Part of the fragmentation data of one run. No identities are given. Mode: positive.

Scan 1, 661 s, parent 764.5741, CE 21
[102.1277,100] | [551.3297,1] | [663.4539,2] | [764.5741,41]

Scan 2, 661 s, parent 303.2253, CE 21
[50.4162,10] | [57.3543,8] | [58.9697,8] | [73.6349,8] | [76.2646,8] | [100.6115,8] | [102.1277,100] | [134.2150,9]

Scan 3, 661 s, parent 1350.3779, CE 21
[149.0450,11] | [176.0539,5] | [221.0846,16] | [225.0431,10] | [239.0951,13] | [281.0506,11] | [295.1018,5] | [299.0622,18] | [341.0179,9] | [355.0703,31] | [359.0282,13] | [415.0368,6] | [429.0883,16] | [1350.3702,100]

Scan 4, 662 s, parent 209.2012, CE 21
[127.1229,1] | [149.0233,4] | [167.0340,1] | [209.2010,100]

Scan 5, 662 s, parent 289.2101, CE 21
[54.9303,12] | [88.1120,100] | [104.0947,12] | [286.7922,11]

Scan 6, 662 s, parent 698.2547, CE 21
[75.0864,17] | [115.8964,19] | [174.2183,17] | [221.0832,23] | [225.0430,25] | [226.9752,16] | [239.0955,29] | [275.9560,17] | [358.3690,17] | [369.1221,25] | [421.8026,16] | [588.4084,16] | [689.2141,19] | [698.2516,100]

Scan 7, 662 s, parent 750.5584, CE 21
[88.1120,100] | [551.3279,1] | [607.3918,2] | [663.4518,1] | [750.5581,63]

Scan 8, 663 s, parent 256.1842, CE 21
[88.0757,1] | [125.1073,1] | [194.0093,6] | [256.1840,100]

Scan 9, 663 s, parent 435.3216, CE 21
[114.9822,24] | [187.8371,24] | [208.0634,23] | [269.0196,26] | [287.9028,26] | [327.0486,26] | [334.1600,30] | [345.0238,24] | [349.8841,23] | [357.2976,27] | [405.2630,27] | [435.3252,100]

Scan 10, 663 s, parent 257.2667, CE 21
[52.9126,1] | [63.0220,1] | [154.1940,1] | [194.0097,1] | [195.0128,2] | [257.2668,100]

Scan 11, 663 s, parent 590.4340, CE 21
[78.0945,20] | [102.1276,100] | [196.1585,23] | [196.9345,22] | [298.0887,20] | [327.0025,22] | [375.2502,25] | [409.4563,23] | [450.0168,24] | [531.6006,21] | [590.4297,72]

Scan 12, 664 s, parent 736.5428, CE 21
[93.9117,2] | [200.8464,2] | [204.9207,2] | [495.2647,4] | [551.3273,10] | [559.7172,2] | [581.3716,3] | [607.3891,14] | [663.4534,14] | [736.5420,100]

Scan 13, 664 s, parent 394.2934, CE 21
[60.9724,52] | [79.8817,54] | [93.8843,49] | [108.0074,53] | [151.0278,70] | [209.1179,100] | [234.7900,45] | [236.9269,64] | [245.9881,48] | [324.9926,58] | [394.2974,74]

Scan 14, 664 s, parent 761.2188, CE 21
[80.9478,3] | [158.9638,5] | [184.0733,100] | [185.0771,3] | [245.8398,3] | [299.0622,4] | [300.0634,3] | [506.1066,3] | [532.3185,3] | [574.2561,3] | [643.7524,3] | [761.2195,26]

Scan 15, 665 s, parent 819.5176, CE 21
[94.8897,16] | [112.0230,19] | [156.1746,19] | [203.0856,100] | [383.6501,19] | [519.4417,24] | [547.4737,40] | [548.4739,39] | [639.9443,21] | [796.9410,20]

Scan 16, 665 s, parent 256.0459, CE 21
[88.0756,8] | [125.1073,9] | [194.0092,62] | [256.0460,100]

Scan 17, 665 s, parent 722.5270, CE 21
[265.7655,2] | [360.2115,2] | [434.3167,2] | [495.2663,11] | [551.3277,22] | [589.9800,2] | [605.4821,2] | [607.3914,32] | [663.4531,29] | [722.5267,100]

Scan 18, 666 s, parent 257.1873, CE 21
[68.8944,1] | [88.0758,2] | [95.1042,1] | [104.9776,1] | [110.0836,1] | [195.0125,3] | [196.0050,3] | [250.3102,1] | [257.1875,100]

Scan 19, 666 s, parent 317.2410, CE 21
[64.0682,18] | [102.1278,100] | [104.9594,18] | [117.8945,16] | [255.9966,15] | [258.8332,14] | [266.2315,15]

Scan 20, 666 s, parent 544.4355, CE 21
[83.2314,41] | [158.9642,60] | [206.5238,42] | [227.0837,100] | [281.6463,39]

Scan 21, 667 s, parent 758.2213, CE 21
[149.0449,9] | [184.0734,20] | [221.0844,5] | [225.0426,6] | [239.0952,4] | [281.0510,13] | [299.0614,28] | [341.0171,9] | [355.0698,13] | [359.0283,13] | [415.0357,12] | [429.0883,12] | [503.1061,12] | [758.2209,100]

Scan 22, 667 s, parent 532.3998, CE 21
[129.0489,33] | [142.1227,100] | [182.8911,30] | [208.9363,27] | [245.1975,27] | [256.8358,34] | [268.7359,30] | [370.4526,36] | [405.7128,29] | [408.7014,31]

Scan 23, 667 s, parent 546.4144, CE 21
[57.9391,44] | [108.8882,51] | [112.1535,74] | [113.1192,49] | [151.8854,49] | [156.1375,100] | [239.1438,50] | [250.1823,50]

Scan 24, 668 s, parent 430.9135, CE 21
[60.0809,8] | [64.9775,14] | [98.9841,4] | [99.1133,3] | [110.0913,3] | [115.0183,3] | [158.9640,100] | [288.1981,3] | [363.3618,4] | [427.3327,3] | [430.9139,22]

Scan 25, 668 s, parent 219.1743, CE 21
[73.9171,2] | [76.0843,2] | [86.9692,2] | [94.9831,2] | [159.0592,2] | [177.0913,3] | [178.1257,2] | [219.1743,100]

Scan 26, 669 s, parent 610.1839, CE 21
[124.8895,12] | [165.9099,13] | [299.3059,16] | [355.0703,86] | [405.6555,12] | [527.3279,11] | [537.5333,30] | [610.1843,100]

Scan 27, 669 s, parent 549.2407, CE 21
[158.9997,73] | [334.4129,70] | [413.2665,100] | [546.1410,77]

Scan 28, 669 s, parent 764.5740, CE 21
[102.1277,100] | [607.3926,1] | [663.4540,1] | [764.5742,35]

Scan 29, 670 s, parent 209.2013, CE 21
[149.0233,4] | [167.0340,1] | [209.2010,100]

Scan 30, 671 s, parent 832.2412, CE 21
[149.0449,7] | [170.1906,7] | [221.0843,12] | [239.0944,6] | [281.0510,8] | [285.0090,8] | [299.0618,21] | [313.1245,6] | [351.7025,7] | [355.0692,54] | [415.0377,9] | [435.3491,7] | [503.1127,8] | [832.2404,100]

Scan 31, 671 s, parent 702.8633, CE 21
[73.9740,34] | [89.0597,52] | [151.8200,37] | [158.9642,100] | [184.0735,69] | [620.1520,38]

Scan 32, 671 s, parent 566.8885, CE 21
[158.9641,96] | [253.8671,32] | [270.7343,30] | [282.2795,78] | [282.2980,55] | [283.2828,91] | [299.3068,51] | [300.3096,47] | [310.3091,58] | [310.3302,51] | [311.3140,100] | [327.3366,65] | [328.3403,42] | [430.9145,48]

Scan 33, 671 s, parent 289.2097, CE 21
[88.1121,100] | [163.1128,16] | [219.0957,16]

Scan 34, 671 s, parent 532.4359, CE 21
[83.0555,32] | [132.8578,30] | [142.1227,100] | [254.1371,33] | [380.9301,33] | [403.6586,30]

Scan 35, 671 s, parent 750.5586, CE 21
[88.1121,100] | [551.3273,1] | [607.3890,1] | [663.4536,2] | [750.5587,59]

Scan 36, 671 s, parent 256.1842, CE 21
[88.0757,1] | [125.1072,1] | [194.0093,4] | [256.1840,100]

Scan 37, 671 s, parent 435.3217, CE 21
[69.3782,32] | [71.5149,31] | [80.4702,31] | [85.4653,32] | [106.7644,29] | [113.5464,35] | [133.7906,29] | [399.4180,34] | [435.3252,100]

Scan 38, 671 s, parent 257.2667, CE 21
[67.0705,1] | [72.9470,1] | [165.9120,1] | [195.0121,1] | [196.0053,2] | [228.8715,1] | [257.2669,100]

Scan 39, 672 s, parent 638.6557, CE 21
[102.1277,100] | [231.8503,6] | [373.2724,6] | [537.5327,13] | [565.5610,8] | [638.6548,18]

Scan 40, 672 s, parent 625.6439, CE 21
[80.9479,24] | [88.1122,74] | [91.1156,19] | [119.9923,21] | [171.9793,24] | [191.0277,23] | [221.0835,24] | [229.0261,19] | [327.9025,20] | [384.8349,18] | [457.1899,21] | [513.2552,33] | [569.3192,57] | [625.6387,100]

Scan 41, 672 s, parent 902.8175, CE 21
[102.1278,100] | [142.8423,12] | [184.0733,36] | [312.2716,12] | [314.9848,13] | [538.8013,13] | [776.6183,14] | [902.8275,28]

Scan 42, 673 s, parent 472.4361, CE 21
[61.9044,51] | [102.1278,100] | [108.9938,52] | [210.9987,48] | [248.8810,55]

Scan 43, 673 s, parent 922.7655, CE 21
[102.1279,1] | [197.0809,2] | [306.9533,1] | [310.3068,1] | [403.1491,1] | [584.7161,1] | [596.3807,1] | [922.7645,100]

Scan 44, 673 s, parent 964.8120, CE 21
[102.1277,100] | [964.8118,29]

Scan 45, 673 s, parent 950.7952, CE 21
[178.8055,4] | [202.0655,6] | [250.7645,4] | [255.0335,4] | [332.8705,4] | [409.0292,3] | [430.2219,4] | [468.1180,4] | [496.2355,4] | [507.5141,4] | [583.8267,4] | [720.3580,5] | [950.7961,100]

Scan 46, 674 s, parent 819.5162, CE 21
[97.8582,36] | [106.0087,38] | [156.1749,55] | [344.8081,37] | [359.1729,31] | [547.4725,100] | [548.4759,57] | [549.4857,41] | [556.6415,36] | [576.5095,43]

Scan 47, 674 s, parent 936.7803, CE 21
[219.0593,2] | [246.7893,2] | [267.7376,2] | [268.3061,2] | [312.9089,2] | [510.3505,2] | [542.5630,2] | [835.8135,2] | [876.4590,2] | [936.7802,100]

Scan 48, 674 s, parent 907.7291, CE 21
[100.8805,2] | [115.9707,2] | [209.2669,2] | [221.0830,3] | [295.9834,3] | [321.0246,3] | [364.9166,2] | [634.4681,2] | [723.9677,3] | [873.5308,3] | [907.7281,100]

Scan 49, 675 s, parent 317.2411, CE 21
[65.8811,14] | [67.0888,14] | [92.9628,15] | [94.9344,12] | [102.1276,100] | [157.8036,13] | [166.8596,13] | [215.0920,12] | [234.1076,13]

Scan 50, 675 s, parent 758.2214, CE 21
[149.0450,7] | [184.0731,16] | [221.0850,6] | [225.0429,5] | [239.0949,6] | [281.0515,14] | [299.0616,28] | [341.0189,5] | [355.0701,9] | [359.0280,16] | [415.0364,15] | [429.0883,12] | [503.1077,8] | [758.2224,100]

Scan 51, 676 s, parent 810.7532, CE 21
[141.8709,6] | [184.0735,13] | [190.8394,6] | [203.0850,36] | [401.0919,6] | [810.7535,100]

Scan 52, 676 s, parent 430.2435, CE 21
[60.0808,12] | [64.9775,9] | [158.9640,100] | [168.9084,4] | [172.9805,4] | [192.8202,4] | [430.2430,62]

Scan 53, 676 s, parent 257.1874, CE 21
[178.0485,1] | [195.0129,4] | [196.0051,2] | [257.1875,100]

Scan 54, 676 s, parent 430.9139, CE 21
[60.0809,7] | [61.9087,3] | [64.9775,9] | [86.9491,3] | [158.9640,100] | [246.2101,3] | [310.7920,3] | [430.9134,19]

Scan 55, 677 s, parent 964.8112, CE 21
[102.1277,100] | [103.1312,22] | [104.1266,13] | [210.1453,12] | [498.7462,13]

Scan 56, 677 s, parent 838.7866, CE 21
[88.1119,100] | [156.0550,19] | [158.9638,71] | [273.8586,20] | [344.8817,17] | [413.6773,18] | [430.9115,37] | [542.7873,19] | [653.5497,19] | [838.7842,73]

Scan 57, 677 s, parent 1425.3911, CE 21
[149.0447,49] | [221.0840,100] | [225.0432,52] | [239.0950,61] | [281.0507,48] | [299.0615,72] | [300.0614,32] | [341.0186,22] | [355.0697,87] | [356.0698,31] | [359.0288,40] | [415.0355,26] | [429.0889,48] | [1020.9120,21]

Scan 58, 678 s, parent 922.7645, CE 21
[269.9745,100] | [281.2034,97] | [283.2538,83] | [908.9178,90]

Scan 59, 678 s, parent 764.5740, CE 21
[102.1277,100] | [607.3907,1] | [663.4523,1] | [764.5740,39]

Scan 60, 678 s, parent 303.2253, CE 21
[66.0036,8] | [80.9262,9] | [102.1278,100] | [188.9338,9] | [231.7723,9] | [258.8431,10] | [261.9481,9]

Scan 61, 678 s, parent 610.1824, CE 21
[94.0941,9] | [105.0697,10] | [221.0842,10] | [239.0949,13] | [265.1972,11] | [281.0509,16] | [355.0701,93] | [392.8127,10] | [400.9850,17] | [420.9418,10] | [487.6668,9] | [537.5341,16] | [607.5736,10] | [610.1832,100]

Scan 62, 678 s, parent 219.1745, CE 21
[91.9610,2] | [202.0654,3] | [219.1743,100]

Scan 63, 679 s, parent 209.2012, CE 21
[149.0233,4] | [167.0339,1] | [209.2011,100]

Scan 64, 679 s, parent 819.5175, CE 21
[102.1279,75] | [127.8302,64] | [268.0346,54] | [311.3330,65] | [380.0411,61] | [549.4842,62] | [550.4882,100] | [603.7117,78] | [815.0132,68]

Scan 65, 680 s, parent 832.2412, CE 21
[103.9944,6] | [133.8736,6] | [184.0739,6] | [221.0847,12] | [239.0944,11] | [251.8772,6] | [281.0511,9] | [299.0623,19] | [355.0699,48] | [415.0364,9] | [430.0992,7] | [547.4653,6] | [561.4896,11] | [832.2387,100]

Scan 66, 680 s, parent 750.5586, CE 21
[88.1120,100] | [551.3268,1] | [607.3929,2] | [663.4538,2] | [750.5582,62]

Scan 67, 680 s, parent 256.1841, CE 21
[88.0755,1] | [125.1071,1] | [157.0792,1] | [194.0093,5] | [256.1839,100]

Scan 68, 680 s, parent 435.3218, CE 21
[51.5932,21] | [52.7433,23] | [73.7173,20] | [75.3420,28] | [75.5871,23] | [77.2562,21] | [82.6093,25] | [82.8254,27] | [236.6939,22] | [283.5750,22] | [284.4017,23] | [435.3242,100]

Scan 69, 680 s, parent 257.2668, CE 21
[91.0362,1] | [190.1700,1] | [195.0131,3] | [196.0058,1] | [257.2668,100]

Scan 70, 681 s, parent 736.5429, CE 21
[495.2629,4] | [495.4197,3] | [551.3269,9] | [589.0359,3] | [607.3901,14] | [663.4536,11] | [698.3872,3] | [736.5427,100]

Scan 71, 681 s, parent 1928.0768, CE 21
[151.3460,90] | [181.7749,96] | [246.1049,95] | [272.3226,100] | [340.6237,80] | [423.4492,86] | [487.2006,90] | [511.6761,83] | [558.0056,88] | [567.5833,96] | [568.8171,86]

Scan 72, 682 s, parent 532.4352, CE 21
[77.8796,26] | [96.0945,27] | [103.0916,24] | [126.0163,25] | [142.1227,100] | [331.1415,25] | [350.2972,23] | [391.4265,27]

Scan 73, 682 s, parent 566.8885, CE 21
[64.0886,28] | [158.9642,100] | [282.2784,65] | [282.2972,49] | [283.2819,50] | [296.3011,27] | [300.3092,85] | [303.3253,29] | [309.3271,30] | [310.3109,59] | [311.3149,90] | [327.3371,74] | [328.3397,40] | [430.9120,81]

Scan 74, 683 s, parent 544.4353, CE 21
[63.0475,42] | [81.0583,45] | [158.9645,69] | [227.0835,100] | [262.9680,43] | [536.4895,38]

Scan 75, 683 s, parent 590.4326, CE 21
[72.9189,15] | [91.9573,16] | [102.1277,100] | [107.1454,17] | [242.9675,16] | [246.7698,18] | [451.8712,18] | [590.4299,37]

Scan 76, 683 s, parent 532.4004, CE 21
[78.6866,32] | [123.6230,31] | [137.2569,34] | [142.1226,100] | [181.3660,29] | [184.9944,30] | [203.4230,35] | [216.4412,33] | [278.5878,38]

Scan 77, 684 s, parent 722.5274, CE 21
[281.8617,2] | [292.8232,2] | [365.0133,2] | [495.2661,12] | [525.2932,2] | [530.0583,2] | [548.2731,2] | [551.3290,19] | [552.3334,2] | [607.3914,23] | [663.4543,32] | [722.5270,100]

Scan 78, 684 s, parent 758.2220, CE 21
[149.0450,11] | [184.0734,22] | [221.0844,7] | [239.0955,5] | [281.0510,11] | [299.0617,26] | [341.0183,6] | [355.0705,13] | [359.0291,17] | [389.2042,4] | [415.0368,13] | [429.0882,14] | [503.1087,15] | [758.2219,100]

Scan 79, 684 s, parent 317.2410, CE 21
[59.0835,10] | [76.9711,11] | [102.1278,100] | [123.1631,13] | [281.9495,13]

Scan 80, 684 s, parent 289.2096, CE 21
[88.1121,100] | [158.9645,15] | [173.8316,12] | [189.9695,14] | [190.1375,13] | [192.1013,13] | [231.8098,13]

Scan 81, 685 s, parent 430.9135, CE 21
[60.0809,9] | [64.9774,13] | [77.0102,3] | [98.9843,3] | [116.1379,3] | [158.9640,100] | [361.0271,3] | [430.9161,18]

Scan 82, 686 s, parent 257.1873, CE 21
[53.0075,1] | [57.0788,1] | [165.0663,1] | [166.1780,1] | [176.8749,1] | [180.9287,1] | [194.0094,1] | [195.0130,1] | [212.1305,1] | [236.7465,1] | [248.8244,1] | [257.1876,100]

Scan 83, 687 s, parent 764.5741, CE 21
[102.1276,100] | [203.0857,1] | [551.3287,1] | [607.3912,1] | [663.4534,1] | [764.5739,38]

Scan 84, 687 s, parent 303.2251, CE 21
[55.9792,8] | [88.1120,12] | [102.1277,100]

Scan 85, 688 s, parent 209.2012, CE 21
[149.0232,5] | [167.0337,1] | [209.2010,100]

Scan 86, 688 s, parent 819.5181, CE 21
[130.0519,33] | [156.1747,67] | [174.1097,28] | [335.7872,33] | [369.9527,40] | [379.1977,33] | [429.2384,36] | [521.4550,47] | [549.4875,100] | [623.9828,36]

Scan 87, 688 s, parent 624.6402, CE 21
[68.9911,20] | [88.1121,100] | [115.1431,20] | [246.9435,21] | [273.3277,20] | [513.2563,75] | [566.5682,39] | [569.3140,22]

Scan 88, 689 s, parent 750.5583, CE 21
[88.1120,100] | [551.3276,1] | [607.3926,1] | [663.4533,2] | [750.5584,57]

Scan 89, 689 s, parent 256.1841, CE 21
[125.1071,1] | [194.0092,6] | [256.1840,100]

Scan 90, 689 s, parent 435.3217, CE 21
[69.0060,21] | [87.8643,29] | [121.1125,26] | [137.0745,21] | [330.2705,20] | [375.8436,22] | [435.3266,100]

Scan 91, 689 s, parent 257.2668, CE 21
[50.0714,1] | [52.0290,1] | [59.9024,1] | [195.0126,2] | [196.0053,2] | [257.2668,100]

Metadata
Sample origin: Homo sapiens; human cytomegalovirus
MS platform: Thermo Orbitrap Exploris 240
Sample: strain: primary human foreskin fibroblasts (HFF); time: 72 hours post infection; method: positive mode, reversed phase C18; material: cultured primary fibroblast cells; treatment: HCMV infection with vehicle (water); dna synthesis inhibtor: H20 Time
Project: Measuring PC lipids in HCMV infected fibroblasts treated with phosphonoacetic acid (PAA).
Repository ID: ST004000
